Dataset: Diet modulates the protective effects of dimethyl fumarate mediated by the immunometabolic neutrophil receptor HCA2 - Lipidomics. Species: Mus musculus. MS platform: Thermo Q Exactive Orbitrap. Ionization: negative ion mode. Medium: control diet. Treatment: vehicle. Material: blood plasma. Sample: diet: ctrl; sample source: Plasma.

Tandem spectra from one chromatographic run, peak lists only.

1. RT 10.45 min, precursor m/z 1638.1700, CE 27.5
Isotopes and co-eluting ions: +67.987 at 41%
# > 30 %
327.233 283.269 281.249 255.234
# 10–30 %
819.579 818.581 745.562 744.554 508.341 328.237 283.240 282.252
# ≤ 10 %
1513.796 1196.147 1102.835 779.698 549.175 499.318 424.160 349.589 256.239 224.070

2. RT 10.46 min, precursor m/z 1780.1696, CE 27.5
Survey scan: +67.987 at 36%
# > 30 %
1719.075 1601.559 1519.663 908.251 759.891 623.346 405.000 375.095 353.249 313.413 267.996

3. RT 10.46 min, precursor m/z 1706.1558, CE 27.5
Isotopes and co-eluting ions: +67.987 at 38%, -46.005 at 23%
# > 30 %
1494.081 660.549 616.944 434.030 362.422 247.568 190.894 175.150 147.555 131.208

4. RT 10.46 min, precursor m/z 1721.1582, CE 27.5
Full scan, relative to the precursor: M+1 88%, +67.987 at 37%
# > 30 %
1088.749 887.566 792.531
# 10–30 %
594.029 432.504 374.179 283.264 239.494 143.842

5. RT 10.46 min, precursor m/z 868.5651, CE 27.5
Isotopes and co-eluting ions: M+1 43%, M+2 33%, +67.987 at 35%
# > 30 %
327.233 283.265 91.977
# 10–30 %
181.915 91.942

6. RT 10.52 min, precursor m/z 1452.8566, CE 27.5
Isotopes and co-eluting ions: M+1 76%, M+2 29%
# > 30 %
1452.864 306.084
# 10–30 %
893.716 607.788 605.620 353.418 183.805 158.047

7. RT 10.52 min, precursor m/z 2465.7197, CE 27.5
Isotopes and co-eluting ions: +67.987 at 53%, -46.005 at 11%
# > 30 %
2053.724 1723.420 1588.751 1140.748 968.062 715.650 343.307 327.232 320.439 288.841 271.366 251.655 222.749

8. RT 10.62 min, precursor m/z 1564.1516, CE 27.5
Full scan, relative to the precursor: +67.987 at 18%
# > 30 %
744.556 281.249 255.233
# ≤ 10 %
480.309 462.302 224.070 168.044

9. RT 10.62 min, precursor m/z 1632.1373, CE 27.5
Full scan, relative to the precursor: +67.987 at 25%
# > 30 %
281.249 112.987
# 10–30 %
744.553 255.234
# ≤ 10 %
1627.896 1618.172 1584.157 1463.111 1115.130 668.534 639.491 621.913 440.974 395.680 372.117 354.039 198.875 149.180 146.371 113.308

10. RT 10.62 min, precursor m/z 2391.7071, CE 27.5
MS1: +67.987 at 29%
# > 30 %
744.554 281.249
# 10–30 %
1956.976 1223.205 745.553 639.485 608.730 563.775 507.882 442.322 440.232 410.146 401.818 282.254 255.233 228.111 171.649
# ≤ 10 %
182.323

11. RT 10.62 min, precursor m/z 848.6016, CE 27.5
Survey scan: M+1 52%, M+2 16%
# > 30 %
89.025
# 10–30 %
281.248 91.975
# ≤ 10 %
634.019 594.564 255.234 90.927 68.013

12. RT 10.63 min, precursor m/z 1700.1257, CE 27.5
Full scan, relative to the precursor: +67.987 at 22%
# > 30 %
1692.439 991.246 473.137 296.492 281.249 165.113 164.474 141.946 133.697 130.924 128.556

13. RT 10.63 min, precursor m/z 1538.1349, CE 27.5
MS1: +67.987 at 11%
# > 30 %
281.248 255.233
# 10–30 %
1397.152 744.563 725.312 718.542 475.508 301.477 299.948 126.211
# ≤ 10 %
197.026 167.092 143.939

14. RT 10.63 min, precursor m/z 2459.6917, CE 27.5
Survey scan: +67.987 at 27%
# > 30 %
2336.601 2123.528 785.870 758.427 662.074 519.179 322.468 294.001 281.247 255.886 240.841 231.506 214.668

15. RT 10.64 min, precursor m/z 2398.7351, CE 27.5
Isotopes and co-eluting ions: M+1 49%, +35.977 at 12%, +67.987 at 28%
# > 30 %
281.249
# 10–30 %
1971.892 1295.913 818.566 744.553 607.342 327.232 282.251 255.234 240.109 237.139 183.537 178.142 165.839

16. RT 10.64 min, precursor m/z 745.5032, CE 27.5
# > 30 %
282.252 281.249 255.233
# 10–30 %
256.237
# ≤ 10 %
481.312 480.311 224.070 168.044 91.978 91.972

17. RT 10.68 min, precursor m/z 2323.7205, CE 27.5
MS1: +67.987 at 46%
# > 30 %
744.556 281.249 255.233
# ≤ 10 %
1543.906 745.554 572.964 480.311 282.252 256.234 254.518 252.858 213.354 208.962 203.693 168.043

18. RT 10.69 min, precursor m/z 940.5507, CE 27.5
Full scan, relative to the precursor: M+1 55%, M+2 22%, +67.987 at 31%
# > 30 %
112.987
# 10–30 %
91.976
# ≤ 10 %
937.741 915.180 906.412 862.583 466.493 400.179 386.894 369.338 353.207 327.237 180.975 136.087 111.119

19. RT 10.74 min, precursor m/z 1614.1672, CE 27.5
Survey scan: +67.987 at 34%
# > 30 %
303.233 283.265 281.249 255.233
# 10–30 %
795.574 794.571 745.555 744.558 508.342 304.236 282.253
# ≤ 10 %
686.196 631.660 551.769 480.310 284.268 281.218 260.245 259.244 256.238 224.070 168.044

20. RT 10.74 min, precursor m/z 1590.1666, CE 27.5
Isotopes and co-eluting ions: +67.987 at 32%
# > 30 %
281.249
# 10–30 %
770.570 744.558 255.234
# ≤ 10 %
1291.909 506.326 480.312 415.400 364.421 322.148 302.846 294.243 285.552 281.220 279.233 225.641 171.517 168.044 154.060

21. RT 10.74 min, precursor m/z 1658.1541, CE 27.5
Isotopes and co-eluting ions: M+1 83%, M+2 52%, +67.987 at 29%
# > 30 %
1164.711 743.629 528.984 456.155 415.909 264.777 255.649 252.323 248.329 225.443 210.311 192.863 136.230 129.292 122.242

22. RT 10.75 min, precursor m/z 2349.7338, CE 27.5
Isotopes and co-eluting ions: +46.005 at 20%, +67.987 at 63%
# > 30 %
281.249
# 10–30 %
1460.974 1340.200 1312.676 804.969 794.787 767.820 744.561 656.244 638.474 542.194 416.041 383.508 356.216 324.580 322.995 290.216 289.237 283.310 255.232 238.376 200.957

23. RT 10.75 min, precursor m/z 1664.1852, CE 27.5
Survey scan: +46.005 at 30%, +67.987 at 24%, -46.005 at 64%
# > 30 %
303.233 283.264
# 10–30 %
795.574 794.574 304.237
# ≤ 10 %
969.495 509.349 508.343 506.847 489.069 349.392 331.501 326.209 319.950 306.378 303.267 284.268 259.244 201.277 196.542 168.044 146.079

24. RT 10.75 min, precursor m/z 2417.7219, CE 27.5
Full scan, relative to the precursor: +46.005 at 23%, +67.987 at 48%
# > 30 %
1873.016 1335.692 1301.766 1197.339 580.381 216.133 197.562 191.540

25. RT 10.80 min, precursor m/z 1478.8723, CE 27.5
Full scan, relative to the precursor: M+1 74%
# > 30 %
1478.873 306.083
# 10–30 %
1171.772 968.716 262.092 158.047 116.037 113.026
# ≤ 10 %
610.922 415.193 403.975 218.068 182.979 127.042 102.850

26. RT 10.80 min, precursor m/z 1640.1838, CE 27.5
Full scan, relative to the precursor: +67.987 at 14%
# > 30 %
770.569 303.233 283.264 281.249
# 10–30 %
794.569 307.265 279.233
# ≤ 10 %
1505.827 1283.437 1187.173 1178.138 508.339 506.324 505.566 259.244 255.231 234.932 224.069 192.472 185.719 158.949

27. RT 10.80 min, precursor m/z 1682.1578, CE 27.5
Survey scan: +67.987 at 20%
# > 30 %
1531.254 1343.823 262.118 260.187 129.466

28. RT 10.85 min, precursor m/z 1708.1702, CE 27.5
# > 30 %
1300.309 565.853 353.443 217.715 183.842 183.228 182.874 169.257 169.221 130.838

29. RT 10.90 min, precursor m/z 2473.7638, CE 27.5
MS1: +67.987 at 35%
# > 30 %
794.571 303.233 283.264
# 10–30 %
508.342
# ≤ 10 %
2132.240 1647.132 1501.634 1314.470 877.913 795.576 389.192 304.236 284.267 259.243 258.757 224.070

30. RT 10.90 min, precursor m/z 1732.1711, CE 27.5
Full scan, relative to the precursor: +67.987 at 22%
# > 30 %
303.233 283.264
# 10–30 %
1064.546 1018.657 795.576 794.564 669.499 507.046 304.235
# ≤ 10 %
150.453 143.960 134.920

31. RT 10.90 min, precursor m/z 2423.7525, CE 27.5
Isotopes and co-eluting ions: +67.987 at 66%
# > 30 %
794.570 303.233 283.264 281.249
# 10–30 %
1528.865 1510.655 1480.891 1003.922 893.173 744.553 443.257 325.521 324.116 256.088 254.538 208.225
# ≤ 10 %
179.631

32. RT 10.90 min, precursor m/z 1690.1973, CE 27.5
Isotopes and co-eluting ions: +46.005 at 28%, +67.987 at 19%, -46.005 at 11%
# > 30 %
794.569 329.247 303.233 283.264
# 10–30 %
1373.141 1309.167 1296.802 1281.096 820.591 444.583 419.352 364.885 299.168 289.808 240.378
# ≤ 10 %
250.921 174.045 161.742 132.800 129.192

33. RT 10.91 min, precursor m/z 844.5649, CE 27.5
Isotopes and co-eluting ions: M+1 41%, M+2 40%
# > 30 %
303.233 283.264 91.974
# ≤ 10 %
753.586 530.580 515.626 307.265 281.246 279.232 259.244 184.998 168.045 161.960

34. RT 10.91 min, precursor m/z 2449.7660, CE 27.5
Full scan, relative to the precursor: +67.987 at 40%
# > 30 %
794.570 303.233 283.264 281.249
# 10–30 %
1528.137 1521.258 770.567 415.670 388.071 377.572 307.264 217.243 206.450

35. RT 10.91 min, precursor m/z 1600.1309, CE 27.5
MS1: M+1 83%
# > 30 %
1136.669 908.641 838.460 802.150 627.361 348.971 327.234 320.947 318.904 283.265
# 10–30 %
215.025 182.947 178.730 172.604 165.566 163.203 162.915 162.039 160.173 159.699 126.694

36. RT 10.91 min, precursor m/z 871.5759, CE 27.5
# > 30 %
91.974 61.988
# 10–30 %
303.234
# ≤ 10 %
640.487 545.734 412.129 244.003 99.984 82.015

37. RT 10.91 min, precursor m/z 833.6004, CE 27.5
# > 30 %
328.237 327.232 283.245 282.252 91.979 91.972
# 10–30 %
731.605 720.361 703.819 508.107 492.307 362.771 343.959 308.269 307.263 284.246 281.247 257.239 229.197 209.253 173.177 155.120

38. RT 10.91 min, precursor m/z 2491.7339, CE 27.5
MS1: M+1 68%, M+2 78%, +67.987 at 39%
# > 30 %
638.261 540.523 422.622 281.857 233.362 182.984

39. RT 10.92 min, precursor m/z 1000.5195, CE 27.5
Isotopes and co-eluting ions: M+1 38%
# > 30 %
146.940 91.975
# 10–30 %
448.116 447.374 212.879 190.930 145.943 102.950

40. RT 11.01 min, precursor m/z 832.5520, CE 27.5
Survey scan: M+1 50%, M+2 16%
# > 30 %
327.233 308.269 284.269 283.243 281.246 280.237 279.233
# 10–30 %
772.580 522.320 307.262 285.270 283.267 282.251 168.045 91.976
# ≤ 10 %
832.550 657.558 403.262 358.848 309.270 255.233 224.070

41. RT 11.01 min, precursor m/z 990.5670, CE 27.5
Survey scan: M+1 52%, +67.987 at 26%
# > 30 %
112.987
# 10–30 %
91.977
# ≤ 10 %
731.344 584.357 327.271 156.023 108.144 73.079

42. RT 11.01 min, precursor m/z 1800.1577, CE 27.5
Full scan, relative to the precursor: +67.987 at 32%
# > 30 %
508.056 387.807 192.116 162.047 158.220 153.297

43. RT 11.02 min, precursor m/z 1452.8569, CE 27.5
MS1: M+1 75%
# > 30 %
1452.844 306.082 158.047
# 10–30 %
112.994 108.050

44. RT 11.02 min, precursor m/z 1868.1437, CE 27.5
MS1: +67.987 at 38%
# > 30 %
826.084 735.549 618.788 254.268 228.327 188.920 155.898 142.984 138.066

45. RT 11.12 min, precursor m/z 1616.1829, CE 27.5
# > 30 %
770.571 283.264 279.233
# ≤ 10 %
508.341 490.333 224.070 168.044

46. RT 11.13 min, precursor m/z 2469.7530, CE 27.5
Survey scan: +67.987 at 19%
# > 30 %
770.573 283.265 279.233
# 10–30 %
2296.934 1051.234 909.849 327.519 319.155
# ≤ 10 %
313.447 211.881 208.747 203.482 182.260

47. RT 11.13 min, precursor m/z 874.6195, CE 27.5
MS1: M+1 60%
# > 30 %
89.025
# 10–30 %
279.233
# ≤ 10 %
770.571 607.402 362.193 283.265 176.985 149.947 91.978 91.972

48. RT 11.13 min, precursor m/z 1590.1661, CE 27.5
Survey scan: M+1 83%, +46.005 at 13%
# > 30 %
770.570 283.265 281.249 279.233
# 10–30 %
1318.973 744.549 593.764 451.081 383.935 293.982 255.233 162.010

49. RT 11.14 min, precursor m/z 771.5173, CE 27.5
# > 30 %
283.264 280.236 279.233
# 10–30 %
284.268
# ≤ 10 %
509.345 508.342 280.269 224.071 168.044 91.976 78.959

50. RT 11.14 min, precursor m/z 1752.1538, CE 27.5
# > 30 %
1062.900 1043.970 858.789 299.158 276.087 218.932 129.228

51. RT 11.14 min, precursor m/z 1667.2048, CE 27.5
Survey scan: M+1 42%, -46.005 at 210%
# > 30 %
448.962 366.775 283.264 279.233 213.104 162.081 161.803 161.763
# 10–30 %
138.048 116.222

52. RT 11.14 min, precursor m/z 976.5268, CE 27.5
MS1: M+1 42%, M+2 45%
# > 30 %
863.595 649.322 365.160 303.172 191.176 157.031 91.979 91.973

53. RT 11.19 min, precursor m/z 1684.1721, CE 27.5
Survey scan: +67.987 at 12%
# > 30 %
771.574 283.263 279.233
# 10–30 %
770.577 617.479 499.381 429.938 373.919 361.956 280.237 184.469 134.888
# ≤ 10 %
176.694 160.027 158.504 151.431 146.764 139.060 117.520

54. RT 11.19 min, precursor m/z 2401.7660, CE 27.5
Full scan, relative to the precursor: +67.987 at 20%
# > 30 %
770.571 283.264 279.233
# 10–30 %
771.573
# ≤ 10 %
508.341 490.332 284.269 283.232 280.236 224.070 168.044

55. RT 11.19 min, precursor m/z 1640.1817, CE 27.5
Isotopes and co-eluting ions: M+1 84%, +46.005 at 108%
# > 30 %
794.569 770.578 303.233 283.265 279.233
# 10–30 %
793.619 508.342
# ≤ 10 %
1239.524 544.594 514.641 296.168 187.788 171.736 163.183 140.529 125.200

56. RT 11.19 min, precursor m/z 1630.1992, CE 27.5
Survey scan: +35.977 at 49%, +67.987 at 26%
# > 30 %
283.265 279.233
# 10–30 %
770.568
# ≤ 10 %
1350.595 618.716 559.548 301.046 296.878 273.635 197.202 153.401 138.649 130.712 115.375

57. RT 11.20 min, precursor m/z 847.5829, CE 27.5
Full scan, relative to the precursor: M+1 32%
# > 30 %
61.988
# 10–30 %
564.433 280.235 279.233 91.978
# ≤ 10 %
511.296 494.907 88.050 78.931 66.096

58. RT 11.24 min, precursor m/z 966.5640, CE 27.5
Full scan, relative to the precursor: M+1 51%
# > 30 %
112.987
# 10–30 %
91.976
# ≤ 10 %
738.497 290.272 260.780 208.785 137.890 114.099

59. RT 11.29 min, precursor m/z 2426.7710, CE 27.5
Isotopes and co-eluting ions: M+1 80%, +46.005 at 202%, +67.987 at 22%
# > 30 %
283.265 279.234
# 10–30 %
1476.518 770.567 595.966 577.295 489.794 474.096 319.945 318.269 303.233 224.094 217.041 206.056 198.460 193.147

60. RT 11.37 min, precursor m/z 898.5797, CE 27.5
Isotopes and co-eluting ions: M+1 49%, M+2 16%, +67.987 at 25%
# > 30 %
112.987
# ≤ 10 %
793.552 663.601 570.813 418.273 402.468 279.234 209.051 183.014 91.976 65.072
